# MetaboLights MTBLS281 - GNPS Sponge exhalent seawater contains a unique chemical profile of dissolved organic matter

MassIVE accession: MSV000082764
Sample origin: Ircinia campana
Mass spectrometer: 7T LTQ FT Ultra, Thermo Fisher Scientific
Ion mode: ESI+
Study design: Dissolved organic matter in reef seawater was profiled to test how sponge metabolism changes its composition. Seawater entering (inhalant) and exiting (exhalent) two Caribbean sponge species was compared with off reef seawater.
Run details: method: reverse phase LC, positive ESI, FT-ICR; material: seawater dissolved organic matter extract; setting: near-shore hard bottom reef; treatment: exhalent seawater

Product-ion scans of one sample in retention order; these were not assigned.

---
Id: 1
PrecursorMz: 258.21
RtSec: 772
mz: [195.011, 198.080, 200.171, 202.089, 212.222, 213.005, 214.070, 215.141, 216.125, 230.086, 231.265, 240.033, 241.031, 242.164]
abundance: [28, 8, 11, 8, 7, 64, 14, 10, 18, 32, 8, 100, 48, 10]

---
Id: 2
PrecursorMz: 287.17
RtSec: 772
mz: [142.979, 225.093, 227.084, 229.245, 231.031, 241.116, 242.103, 243.106, 245.127, 251.093, 259.211, 269.078, 270.173, 272.111]
abundance: [6, 5, 7, 4, 5, 13, 6, 7, 7, 23, 8, 100, 5, 6]

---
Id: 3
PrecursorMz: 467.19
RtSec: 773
mz: [375.221, 403.083, 404.151, 420.076, 421.205, 422.161, 423.357, 424.195, 430.398, 431.091, 432.072, 448.110, 449.081, 450.046]
abundance: [4, 6, 5, 5, 16, 8, 8, 5, 7, 20, 4, 21, 100, 25]

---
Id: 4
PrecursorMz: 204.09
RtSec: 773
mz: [125.973, 138.046, 144.111, 162.091, 167.938, 176.077, 185.963]
abundance: [50, 7, 5, 6, 29, 12, 100]

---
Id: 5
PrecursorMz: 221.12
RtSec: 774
mz: [136.969, 150.990, 161.034, 163.055, 165.035, 175.051, 177.077, 178.039, 178.929, 193.012, 202.131, 203.020, 204.134, 206.059]
abundance: [13, 6, 12, 8, 12, 24, 9, 10, 30, 35, 5, 100, 7, 12]

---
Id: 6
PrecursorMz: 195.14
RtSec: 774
mz: [111.060, 133.002, 134.955, 137.026, 138.121, 138.986, 148.987, 152.992, 153.995, 167.138, 177.047, 178.008]
abundance: [4, 7, 12, 8, 9, 4, 15, 12, 5, 14, 100, 6]

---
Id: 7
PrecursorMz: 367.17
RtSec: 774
mz: [238.171, 303.119, 321.085, 322.158, 323.131, 331.094, 335.051, 348.150, 349.033, 350.076]
abundance: [13, 6, 11, 6, 7, 17, 5, 14, 100, 13]

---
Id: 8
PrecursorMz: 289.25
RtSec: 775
mz: [97.965, 116.002, 130.157, 214.212, 227.157, 229.087, 243.103, 245.157, 247.146, 253.013, 261.086, 262.176, 271.022, 272.161]
abundance: [11, 76, 21, 95, 5, 12, 16, 8, 6, 5, 10, 4, 100, 8]

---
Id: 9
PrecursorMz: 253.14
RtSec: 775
mz: [122.991, 193.044, 195.149, 197.106, 207.003, 209.135, 211.119, 217.059, 235.132, 253.141]
abundance: [5, 8, 12, 5, 16, 5, 6, 13, 100, 22]

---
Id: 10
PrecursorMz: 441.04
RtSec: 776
mz: [377.070, 394.156, 395.197, 396.199, 397.222, 404.095, 405.066, 422.132, 423.062, 424.105]
abundance: [10, 6, 15, 9, 6, 6, 18, 44, 100, 12]

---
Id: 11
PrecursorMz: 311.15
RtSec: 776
mz: [247.305, 251.034, 264.997, 266.095, 267.055, 267.943, 269.066, 274.783, 275.302, 279.089, 283.066, 293.090, 293.994]
abundance: [5, 9, 20, 8, 8, 11, 5, 5, 5, 5, 14, 100, 12]

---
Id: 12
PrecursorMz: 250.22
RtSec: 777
mz: [120.941, 130.094, 190.006, 204.131, 205.062, 206.030, 208.155, 218.199, 232.032, 233.034]
abundance: [21, 100, 4, 5, 6, 6, 6, 4, 46, 10]
